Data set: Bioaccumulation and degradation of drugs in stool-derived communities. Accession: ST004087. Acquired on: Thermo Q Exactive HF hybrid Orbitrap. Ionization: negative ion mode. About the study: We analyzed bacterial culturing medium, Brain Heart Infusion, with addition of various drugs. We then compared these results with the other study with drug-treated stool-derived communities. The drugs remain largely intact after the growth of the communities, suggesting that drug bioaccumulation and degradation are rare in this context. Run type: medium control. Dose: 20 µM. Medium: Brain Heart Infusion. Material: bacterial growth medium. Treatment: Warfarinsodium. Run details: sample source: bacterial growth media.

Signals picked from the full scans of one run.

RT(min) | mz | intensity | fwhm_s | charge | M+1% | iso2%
2.03 | 372.157 | 4.0e5 | 3 | 1 | 20 | -
2.03 | 60.792 | 3.5e5 | 3 | - | - | -
2.03 | 299.034 | 3.1e5 | 3 | - | - | -
2.03 | 397.209 | 3.0e5 | 11 | 1 | 13 | -
2.03 | 244.169 | 2.9e5 | 3 | - | - | -
2.03 | 352.163 | 2.3e5 | 2 | - | - | -
2.03 | 112.964 | 2.2e5 | 9 | - | - | -
2.03 | 157.014 | 1.9e5 | 8 | - | - | -
2.03 | 406.235 | 1.8e5 | 3 | - | - | -
2.03 | 402.225 | 1.7e5 | 3 | - | - | -
2.04 | 214.083 | 1.4e6 | 3 | - | - | -
2.04 | 340.224 | 1.3e6 | 9 | 1 | 19 | -
2.04 | 279.148 | 4.5e5 | 3 | - | - | -
2.04 | 60.793 | 3.9e5 | 3 | - | - | -
2.04 | 458.262 | 3.3e5 | 2 | - | - | -
2.04 | 343.096 | 3.2e5 | 3 | - | - | -
2.04 | 690.384 | 2.8e5 | 3 | 1 | 35 | -
2.04 | 354.141 | 2.8e5 | 3 | - | - | -
2.04 | 311.159 | 2.5e5 | 3 | - | - | -
2.04 | 306.167 | 2.2e5 | 3 | - | - | -
2.04 | 199.181 | 1.9e5 | 2 | - | - | -
2.04 | 195.113 | 1.9e5 | 3 | - | - | -
2.04 | 128.959 | 1.7e5 | 7 | - | - | -
2.04 | 150.055 | 1.6e5 | 2 | - | - | -
2.04 | 78.779 | 1.6e5 | 6 | - | - | -
2.04 | 281.145 | 1.5e5 | 3 | - | - | -
2.04 | 102.948 | 1.5e5 | 14 | - | - | -
2.04 | 78.781 | 1.3e5 | 6 | - | - | -
2.05 | 116.071 | 7.6e5 | 7 | - | - | -
2.05 | 316.167 | 7.2e5 | 3 | - | - | -
2.05 | 582.315 | 3.6e5 | 3 | 1 | 31 | -
2.05 | 450.236 | 2.0e5 | 4 | - | - | -
2.05 | 443.204 | 1.6e5 | 3 | - | - | -
2.05 | 289.104 | 1.5e5 | 3 | - | - | -
2.05 | 538.361 | 1.4e5 | 3 | - | - | -
2.05 | 887.469 | 8.0e5 | 4 | 1 | 58 | 16
2.05 | 376.224 | 7.4e5 | 3 | 1 | 28 | -
2.05 | 346.141 | 4.5e5 | 3 | 1 | 18 | -
2.05 | 247.039 | 4.3e5 | 3 | - | - | -
2.05 | 399.261 | 2.8e5 | 3 | - | - | -
2.05 | 131.090 | 1.6e5 | 32 | - | - | -
2.05 | 333.029 | 1.6e5 | 4 | - | - | -
2.05 | 558.258 | 1.3e5 | 2 | - | - | -
2.06 | 283.120 | 1.4e6 | 2 | 1 | 16 | -
2.06 | 329.126 | 3.5e5 | 2 | - | - | -
2.07 | 192.077 | 7.3e5 | 2 | 1 | 11 | -
2.07 | 266.115 | 5.7e5 | 3 | 1 | 13 | -
2.07 | 235.120 | 4.8e5 | 2 | - | - | -
2.07 | 390.167 | 2.5e5 | 3 | - | - | -
2.07 | 496.314 | 1.7e5 | 3 | - | - | -
2.07 | 433.246 | 1.3e5 | 3 | - | - | -
2.08 | 226.862 | 1.5e6 | 2 | - | - | -
2.08 | 230.103 | 1.4e6 | 4 | 1 | 10 | -
2.08 | 231.932 | 8.4e5 | 17 | - | - | -
2.08 | 144.909 | 7.4e5 | 3 | - | - | -
2.08 | 216.930 | 3.9e5 | 4 | - | - | -
2.08 | 246.848 | 2.8e5 | 3 | - | - | -
2.08 | 344.097 | 2.7e5 | 4 | - | - | -
2.08 | 212.093 | 2.3e5 | 4 | - | - | -
2.08 | 268.032 | 2.1e5 | 5 | - | - | -
2.08 | 225.865 | 2.0e5 | 3 | - | - | -
2.08 | 143.901 | 1.6e5 | 2 | - | - | -
2.08 | 146.904 | 1.4e5 | 2 | - | - | -
2.08 | 79.956 | 1.3e5 | 3 | - | - | -
2.08 | 288.070 | 1.2e5 | 4 | - | - | -
2.08 | 634.325 | 7.7e5 | 4 | 1 | 37 | 12
2.08 | 240.099 | 4.5e5 | 3 | - | - | -
2.08 | 306.157 | 4.0e5 | 3 | - | - | -
2.08 | 575.203 | 3.4e5 | 4 | 1 | 25 | -
2.08 | 352.163 | 2.9e5 | 2 | - | - | -
2.08 | 523.124 | 2.8e5 | 3 | - | - | -
2.08 | 80.964 | 2.8e5 | 3 | - | - | -
2.08 | 439.140 | 2.0e5 | 4 | - | - | -
2.08 | 125.024 | 1.8e5 | 3 | - | - | -
2.08 | 490.187 | 1.3e5 | 3 | - | - | -
2.09 | 267.092 | 8.7e5 | 2 | 1 | 11 | -
2.09 | 467.080 | 8.3e5 | 3 | 1 | 21 | -
2.09 | 165.076 | 6.8e5 | 3 | - | - | -
2.09 | 322.072 | 6.2e5 | 3 | 1 | 12 | -
2.09 | 412.209 | 4.8e5 | 3 | - | - | -
2.09 | 421.137 | 2.8e5 | 2 | 1 | 19 | -
2.09 | 332.114 | 1.9e5 | 2 | - | - | -
2.09 | 313.098 | 1.8e5 | 2 | - | - | -
2.10 | 373.069 | 1.5e6 | 3 | 1 | 14 | -
2.10 | 173.056 | 1.2e6 | 3 | 1 | 9 | -
2.10 | 519.159 | 1.1e6 | 3 | 1 | 24 | 10
2.10 | 316.167 | 1.1e6 | 2 | 1 | 18 | -
2.10 | 113.035 | 7.4e5 | 4 | - | - | -
2.10 | 295.053 | 4.0e5 | 3 | 1 | 13 | 37
2.10 | 143.045 | 3.4e5 | 3 | - | - | -
2.10 | 211.082 | 3.2e5 | 3 | - | - | -
2.10 | 391.149 | 3.0e5 | 2 | - | - | -
2.10 | 537.240 | 2.8e5 | 2 | - | - | -
2.10 | 487.187 | 2.0e5 | 4 | - | - | -
2.10 | 358.083 | 1.9e5 | 3 | - | - | -
2.10 | 279.070 | 1.5e5 | 3 | - | - | -
2.10 | 588.308 | 1.4e5 | 2 | - | - | -
2.11 | 68.995 | 8.7e5 | 4 | - | - | -
2.11 | 442.217 | 3.6e5 | 4 | 1 | 17 | -
2.11 | 364.201 | 2.3e5 | 4 | - | - | -
2.11 | 215.086 | 1.7e5 | 4 | - | - | -
2.11 | 116.071 | 8.5e5 | 20 | - | - | -
2.11 | 509.237 | 4.5e5 | 2 | 1 | 20 | -
2.11 | 404.113 | 2.6e5 | 3 | - | - | -
2.11 | 375.121 | 2.4e5 | 2 | - | - | -
2.11 | 685.361 | 2.4e5 | 2 | - | - | -
2.11 | 763.372 | 2.3e5 | 2 | - | - | -
2.11 | 145.991 | 2.2e5 | 4 | - | - | -
2.11 | 191.001 | 1.7e5 | 3 | - | - | -
2.11 | 187.941 | 1.7e5 | 17 | - | - | -
2.11 | 539.267 | 1.4e5 | 3 | - | - | -
2.11 | 359.107 | 1.2e5 | 5 | - | - | -
2.11 | 188.035 | 1.2e5 | 2 | - | - | -
2.12 | 441.236 | 1.0e6 | 2 | 1 | 18 | -
2.12 | 234.101 | 5.9e5 | 2 | - | - | -
2.12 | 493.188 | 4.7e5 | 2 | - | - | -
2.12 | 211.028 | 3.2e5 | 17 | - | - | -
2.12 | 153.066 | 3.2e5 | 2 | - | - | -
2.12 | 527.157 | 2.4e5 | 2 | - | - | -
2.12 | 333.130 | 2.2e5 | 7 | - | - | -
2.12 | 413.277 | 1.8e5 | 6 | - | - | -
2.12 | 125.035 | 1.8e5 | 3 | - | - | -
2.12 | 498.258 | 1.8e5 | 2 | - | - | -
2.12 | 225.052 | 1.8e5 | 6 | - | - | -
2.12 | 303.050 | 1.8e5 | 2 | - | - | -
2.12 | 501.186 | 1.7e5 | 2 | - | - | -
2.12 | 317.007 | 1.3e5 | 13 | - | - | -
2.13 | 245.114 | 1.0e6 | 4 | 1 | 11 | -
2.13 | 259.130 | 7.2e5 | 7 | 1 | 15 | -
2.13 | 261.055 | 7.0e5 | 3 | 1 | 11 | -
2.13 | 671.306 | 3.8e5 | 3 | 1 | 28 | -
2.13 | 358.181 | 3.7e5 | 7 | 1 | 21 | -
2.13 | 246.098 | 3.1e5 | 4 | - | - | -
2.13 | 264.076 | 2.0e5 | 2 | - | - | -
2.13 | 392.220 | 1.9e5 | 4 | - | - | -
2.13 | 429.218 | 1.6e5 | 5 | 1 | 43 | -
2.13 | 281.125 | 1.6e5 | 3 | - | - | -
2.13 | 454.232 | 1.5e5 | 3 | - | - | -
2.13 | 477.212 | 1.4e5 | 2 | - | - | -
2.13 | 237.061 | 1.2e5 | 3 | - | - | -
2.13 | 100.003 | 2.9e5 | 4 | - | - | -
2.13 | 203.067 | 2.8e5 | 6 | - | - | -
2.13 | 412.134 | 2.4e5 | 3 | - | - | -
2.13 | 348.193 | 2.2e5 | 3 | - | - | -
2.13 | 385.246 | 2.1e5 | 3 | - | - | -
2.13 | 468.246 | 1.5e5 | 2 | - | - | -
2.13 | 443.178 | 1.5e5 | 3 | - | - | -
2.13 | 440.201 | 1.5e5 | 5 | - | - | -
2.14 | 314.184 | 1.1e6 | 2 | 1 | 14 | -
2.14 | 139.984 | 1.0e6 | 3 | - | - | -
2.14 | 342.167 | 9.3e5 | 3 | 1 | 16 | -
2.14 | 322.131 | 3.1e5 | 2 | 1 | 28 | -
2.14 | 415.220 | 1.7e5 | 4 | - | - | -
2.14 | 361.137 | 1.6e5 | 3 | - | - | -
2.14 | 368.136 | 1.5e5 | 2 | - | - | -
2.14 | 587.330 | 1.4e5 | 3 | - | - | -
2.15 | 68.995 | 7.9e5 | 4 | - | - | -
2.15 | 295.112 | 7.8e5 | 3 | 1 | 15 | -
2.15 | 219.008 | 4.6e5 | 3 | - | - | -
2.15 | 264.088 | 3.2e5 | 4 | - | - | -
2.15 | 526.234 | 2.9e5 | 3 | - | - | -
2.15 | 302.162 | 1.6e5 | 2 | - | - | -
2.15 | 362.209 | 1.5e5 | 2 | - | - | -
2.16 | 378.143 | 5.8e5 | 4 | - | - | -
2.16 | 195.113 | 1.7e5 | 2 | - | - | -
2.16 | 317.135 | 1.3e5 | 4 | - | - | -
2.16 | 344.146 | 9.0e5 | 2 | - | - | -
2.16 | 302.151 | 5.7e5 | 3 | - | - | -
2.16 | 424.184 | 5.4e5 | 2 | - | - | -
2.16 | 61.987 | 4.6e5 | 3 | - | - | -
2.16 | 333.029 | 3.1e5 | 2 | - | - | -
2.16 | 367.162 | 2.3e5 | 2 | - | - | -
2.16 | 536.262 | 2.2e5 | 2 | - | - | -
2.16 | 309.121 | 2.0e5 | 2 | - | - | -
2.16 | 331.081 | 1.7e5 | 2 | - | - | -
2.16 | 678.384 | 1.4e5 | 3 | - | - | -
2.16 | 560.321 | 1.3e5 | 3 | - | - | -
2.17 | 296.100 | 6.0e5 | 2 | - | - | -
2.17 | 428.202 | 3.9e5 | 2 | - | - | -
2.17 | 477.272 | 2.9e5 | 2 | 1 | 37 | -
2.17 | 214.072 | 2.5e5 | 8 | - | - | -
2.17 | 439.209 | 2.0e5 | 4 | - | - | -
2.17 | 112.963 | 1.9e5 | 3 | - | - | -
2.17 | 280.083 | 1.8e5 | 2 | - | - | -
2.17 | 183.092 | 1.6e5 | 2 | - | - | -
2.17 | 222.044 | 1.5e5 | 2 | - | - | -
2.17 | 470.214 | 1.4e5 | 3 | - | - | -
2.18 | 437.277 | 1.1e6 | 6 | 1 | 23 | -
2.18 | 360.195 | 5.4e5 | 3 | 1 | 20 | -
2.18 | 603.266 | 3.5e5 | 1 | 1 | 28 | -
2.18 | 552.267 | 3.0e5 | 2 | - | - | -
2.18 | 522.330 | 2.6e5 | 4 | - | - | -
2.18 | 579.352 | 2.2e5 | 2 | - | - | -
2.18 | 377.204 | 1.7e5 | 2 | - | - | -
2.18 | 535.278 | 1.7e5 | 2 | - | - | -
2.18 | 431.231 | 1.6e5 | 4 | - | - | -
2.18 | 399.262 | 1.5e5 | 4 | - | - | -
2.18 | 655.384 | 1.5e5 | 2 | - | - | -
2.19 | 219.088 | 3.3e5 | 2 | - | - | -
2.19 | 343.149 | 2.5e5 | 2 | - | - | -
2.19 | 255.066 | 1.3e5 | 2 | - | - | -
2.19 | 197.066 | 3.1e5 | 3 | - | - | -
2.20 | 209.833 | 5.3e5 | 2 | - | - | -
2.20 | 151.060 | 4.2e5 | 3 | - | - | -
2.20 | 258.819 | 4.0e5 | 3 | - | - | -
2.20 | 256.822 | 3.7e5 | 3 | - | - | -
2.20 | 253.827 | 3.6e5 | 2 | - | - | -
2.20 | 219.845 | 3.2e5 | 3 | - | - | -
2.20 | 205.073 | 2.6e5 | 3 | - | - | -
2.20 | 353.147 | 2.6e5 | 2 | - | - | -
2.20 | 133.015 | 2.5e5 | 3 | - | - | -
2.20 | 151.039 | 2.2e5 | 2 | - | - | -
2.20 | 257.151 | 2.1e5 | 3 | - | - | -
2.20 | 180.899 | 1.5e5 | 6 | - | - | -
2.20 | 221.842 | 1.4e5 | 2 | - | - | -
2.21 | 376.151 | 1.4e6 | 2 | - | - | -
2.21 | 188.015 | 1.1e6 | 2 | - | - | -
2.21 | 227.049 | 9.1e5 | 2 | - | - | -
2.21 | 545.283 | 7.1e5 | 3 | 1 | 33 | -
2.21 | 338.139 | 6.2e5 | 2 | - | - | -
2.21 | 98.798 | 4.7e5 | 2 | - | - | -
2.21 | 228.088 | 4.4e5 | 3 | - | - | -
2.21 | 221.903 | 4.3e5 | 2 | - | - | -
2.21 | 376.113 | 4.1e5 | 2 | - | - | -
2.21 | 374.116 | 4.0e5 | 2 | - | - | -
2.21 | 426.236 | 3.3e5 | 2 | - | - | -
2.21 | 333.131 | 2.9e5 | 3 | - | - | -
2.21 | 290.104 | 2.9e5 | 4 | - | - | -
2.21 | 473.254 | 2.6e5 | 3 | - | - | -
2.21 | 262.072 | 2.5e5 | 2 | - | - | -
2.21 | 419.170 | 2.5e5 | 2 | - | - | -
2.21 | 435.238 | 2.3e5 | 2 | - | - | -
2.21 | 127.869 | 2.1e5 | 2 | - | - | -
2.21 | 386.194 | 1.8e5 | 3 | - | - | -
2.21 | 462.213 | 1.8e5 | 1 | - | - | -
2.21 | 401.204 | 1.7e5 | 3 | - | - | -
2.21 | 284.114 | 1.6e5 | 3 | - | - | -
2.21 | 371.230 | 1.5e5 | 3 | - | - | -
2.21 | 250.039 | 1.4e5 | 3 | - | - | -
2.21 | 89.023 | 1.5e6 | 2 | - | - | -
2.21 | 356.129 | 1.5e6 | 3 | 1 | 22 | -
2.21 | 162.802 | 1.3e6 | 2 | - | - | -
2.21 | 302.151 | 1.2e6 | 2 | 1 | 19 | -
2.21 | 463.197 | 1.2e6 | 2 | 1 | 12 | 31
2.21 | 350.185 | 1.2e6 | 4 | - | - | -
2.21 | 180.066 | 1.2e6 | 2 | - | - | -
2.21 | 392.106 | 1.2e6 | 2 | 1 | 28 | 46
2.21 | 259.049 | 1.0e6 | 2 | - | - | -
2.21 | 256.119 | 9.9e5 | 2 | - | - | -
2.21 | 592.291 | 9.2e5 | 2 | 1 | 28 | -
2.21 | 266.091 | 8.4e5 | 3 | - | - | -
2.21 | 380.196 | 8.3e5 | 2 | - | - | -
2.21 | 197.012 | 8.1e5 | 3 | - | - | -
2.21 | 687.421 | 8.1e5 | 3 | 1 | 40 | -
2.21 | 230.115 | 7.6e5 | 3 | - | - | -
2.21 | 166.017 | 6.4e5 | 2 | - | - | -
2.21 | 360.133 | 6.0e5 | 2 | - | - | -
2.21 | 602.331 | 6.0e5 | 2 | - | - | -
2.21 | 162.830 | 6.0e5 | 5 | - | - | -
2.21 | 127.025 | 5.8e5 | 2 | - | - | -
2.21 | 338.129 | 5.7e5 | 2 | - | - | -
2.21 | 92.927 | 5.7e5 | 5 | - | - | -
2.21 | 324.157 | 5.5e5 | 3 | - | - | -
2.21 | 344.219 | 5.4e5 | 4 | - | - | -
2.21 | 261.046 | 5.2e5 | 2 | - | - | -
2.21 | 183.015 | 5.1e5 | 3 | - | - | -
2.21 | 230.067 | 4.9e5 | 2 | - | - | -
2.21 | 234.044 | 4.6e5 | 3 | - | - | -
2.21 | 407.113 | 4.5e5 | 2 | - | - | -
2.21 | 272.125 | 4.5e5 | 3 | - | - | -
2.21 | 201.088 | 4.0e5 | 2 | - | - | -
2.21 | 320.125 | 3.9e5 | 2 | - | - | -
2.21 | 301.069 | 3.6e5 | 3 | - | - | -
2.21 | 98.800 | 3.4e5 | 2 | - | - | -
2.21 | 192.033 | 3.3e5 | 2 | - | - | -
2.21 | 469.231 | 3.2e5 | 2 | - | - | -
2.21 | 413.204 | 3.2e5 | 3 | - | - | -
2.21 | 172.842 | 3.0e5 | 3 | - | - | -
2.21 | 292.096 | 2.9e5 | 2 | - | - | -
2.21 | 348.193 | 2.7e5 | 3 | - | - | -
2.21 | 505.194 | 2.7e5 | 3 | - | - | -
2.21 | 215.140 | 2.6e5 | 2 | - | - | -
2.21 | 268.088 | 2.6e5 | 2 | - | - | -
2.21 | 315.156 | 2.5e5 | 3 | - | - | -
2.21 | 301.141 | 2.5e5 | 3 | - | - | -
2.21 | 491.215 | 2.5e5 | 2 | - | - | -
2.21 | 289.141 | 2.4e5 | 5 | - | - | -
2.21 | 295.053 | 2.4e5 | 2 | - | - | -
2.21 | 382.193 | 2.3e5 | 1 | - | - | -
2.21 | 551.284 | 2.2e5 | 3 | - | - | -
2.21 | 293.091 | 2.2e5 | 3 | - | - | -
2.21 | 359.146 | 2.1e5 | 4 | - | - | -
2.21 | 246.044 | 2.0e5 | 3 | - | - | -
2.21 | 407.207 | 2.0e5 | 5 | - | - | -
2.21 | 185.031 | 1.9e5 | 5 | - | - | -
2.21 | 266.129 | 1.8e5 | 2 | - | - | -
2.21 | 415.163 | 1.7e5 | 3 | - | - | -
2.21 | 233.060 | 1.6e5 | 4 | - | - | -
2.21 | 396.155 | 1.2e5 | 3 | - | - | -
2.22 | 153.868 | 1.2e6 | 4 | - | - | -
2.22 | 427.220 | 1.1e6 | 2 | 1 | 16 | -
2.22 | 177.040 | 9.7e5 | 3 | - | - | -
2.22 | 132.945 | 7.0e5 | 2 | - | - | -
2.22 | 162.848 | 5.4e5 | 2 | - | - | -
2.22 | 210.931 | 5.3e5 | 2 | - | - | -
2.22 | 230.153 | 5.0e5 | 3 | - | - | -
2.22 | 198.808 | 5.0e5 | 3 | - | - | -
2.22 | 482.299 | 4.5e5 | 2 | - | - | -
2.22 | 429.182 | 4.0e5 | 4 | - | - | -
2.22 | 227.032 | 3.7e5 | 2 | - | - | -
2.22 | 256.059 | 2.2e5 | 3 | - | - | -
2.22 | 308.102 | 2.2e5 | 3 | - | - | -
2.22 | 322.111 | 2.1e5 | 2 | - | - | -
2.22 | 254.162 | 2.0e5 | 3 | - | - | -
2.22 | 66.283 | 1.8e5 | 3 | - | - | -
2.22 | 199.799 | 1.8e5 | 4 | - | - | -
2.22 | 66.284 | 1.8e5 | 3 | - | - | -
2.22 | 83.529 | 1.7e5 | 3 | - | - | -
2.22 | 372.156 | 1.7e5 | 3 | - | - | -
2.22 | 213.017 | 1.3e5 | 4 | - | - | -
2.23 | 162.875 | 1.2e6 | 5 | - | - | -
2.23 | 453.195 | 5.8e5 | 2 | - | - | -
2.23 | 116.017 | 5.5e5 | 3 | - | - | -
2.23 | 72.942 | 5.0e5 | 3 | - | - | -
2.23 | 557.332 | 4.7e5 | 2 | - | - | -
2.23 | 651.325 | 3.9e5 | 3 | - | - | -
2.23 | 185.165 | 3.2e5 | 3 | - | - | -
2.23 | 285.076 | 3.1e5 | 2 | - | - | -
2.23 | 174.839 | 3.1e5 | 5 | - | - | -
2.23 | 270.146 | 2.6e5 | 2 | - | - | -
2.23 | 274.141 | 2.4e5 | 4 | - | - | -
2.23 | 236.929 | 2.3e5 | 3 | - | - | -
2.23 | 146.045 | 2.2e5 | 4 | - | - | -
2.23 | 269.037 | 2.1e5 | 3 | - | - | -
2.23 | 157.862 | 2.1e5 | 4 | - | - | -
2.23 | 264.099 | 2.1e5 | 3 | - | - | -
2.23 | 219.008 | 2.0e5 | 2 | - | - | -
2.23 | 285.146 | 1.9e5 | 3 | - | - | -
2.23 | 74.535 | 1.8e5 | 3 | - | - | -
2.23 | 83.530 | 1.7e5 | 3 | - | - | -
2.23 | 254.151 | 1.5e5 | 3 | - | - | -
2.23 | 78.958 | 1.3e5 | 3 | - | - | -
2.23 | 427.185 | 1.4e6 | 4 | - | - | -
2.23 | 417.218 | 8.1e5 | 2 | - | - | -
2.23 | 290.139 | 7.7e5 | 3 | - | - | -
2.23 | 326.115 | 4.0e5 | 2 | - | - | -
2.23 | 372.144 | 3.9e5 | 2 | - | - | -
2.23 | 261.055 | 3.2e5 | 4 | - | - | -
2.23 | 328.113 | 3.2e5 | 3 | - | - | -
2.23 | 292.136 | 2.5e5 | 2 | - | - | -
2.23 | 154.868 | 1.7e5 | 4 | - | - | -
2.23 | 374.141 | 1.5e5 | 3 | - | - | -
2.23 | 247.039 | 1.5e5 | 3 | - | - | -
2.23 | 252.941 | 1.4e5 | 3 | - | - | -
2.24 | 134.894 | 1.3e6 | 4 | - | - | -
2.24 | 368.102 | 5.4e5 | 3 | - | - | -
2.24 | 70.945 | 5.1e5 | 4 | - | - | -
2.24 | 332.126 | 5.0e5 | 3 | - | - | -
2.24 | 327.135 | 4.8e5 | 3 | - | - | -
2.24 | 363.112 | 2.3e5 | 2 | - | - | -
2.24 | 370.099 | 1.8e5 | 5 | - | - | -
2.24 | 144.969 | 1.8e5 | 2 | - | - | -
2.24 | 125.945 | 1.7e5 | 2 | - | - | -
2.24 | 135.894 | 1.5e5 | 3 | - | - | -
2.25 | 329.127 | 1.2e6 | 3 | 1 | 16 | 29
2.25 | 82.971 | 1.1e6 | 3 | - | - | -
2.25 | 227.069 | 7.5e5 | 2 | - | - | -
2.25 | 142.972 | 4.5e5 | 3 | - | - | -
2.25 | 136.891 | 4.4e5 | 4 | - | - | -
2.25 | 140.975 | 3.9e5 | 3 | - | - | -
2.25 | 87.972 | 3.6e5 | 3 | - | - | -
2.25 | 193.979 | 2.4e5 | 3 | - | - | -
2.25 | 172.957 | 1.9e5 | 2 | - | - | -
2.26 | 155.865 | 7.9e5 | 4 | - | - | -
2.26 | 174.946 | 3.8e5 | 3 | - | - | -
2.26 | 226.048 | 1.5e5 | 3 | - | - | -
2.26 | 160.061 | 1.3e5 | 3 | - | - | -
2.26 | 200.067 | 9.6e5 | 2 | - | - | -
2.26 | 221.024 | 7.4e5 | 2 | - | - | -
2.26 | 328.094 | 7.1e5 | 2 | - | - | -
2.26 | 164.796 | 6.8e5 | 2 | - | - | -
2.26 | 362.185 | 6.5e5 | 2 | - | - | -
2.26 | 238.041 | 6.3e5 | 2 | - | - | -
2.26 | 159.845 | 5.7e5 | 4 | - | - | -
2.26 | 170.056 | 5.3e5 | 2 | - | - | -
2.26 | 488.262 | 5.0e5 | 3 | - | - | -
2.26 | 334.177 | 4.8e5 | 4 | - | - | -
2.26 | 215.082 | 4.7e5 | 2 | - | - | -
2.26 | 94.924 | 4.4e5 | 5 | - | - | -
2.26 | 152.002 | 3.8e5 | 2 | - | - | -
2.26 | 330.167 | 3.5e5 | 2 | - | - | -
2.26 | 483.246 | 3.4e5 | 5 | - | - | -
2.26 | 228.037 | 2.9e5 | 5 | - | - | -
2.26 | 319.094 | 2.9e5 | 4 | - | - | -
2.26 | 183.082 | 2.9e5 | 6 | - | - | -
2.26 | 132.867 | 2.8e5 | 6 | - | - | -
2.26 | 425.193 | 2.7e5 | 5 | - | - | -
2.26 | 449.181 | 2.6e5 | 2 | - | - | -
2.26 | 245.078 | 2.0e5 | 2 | - | - | -
2.26 | 265.083 | 2.0e5 | 2 | - | - | -
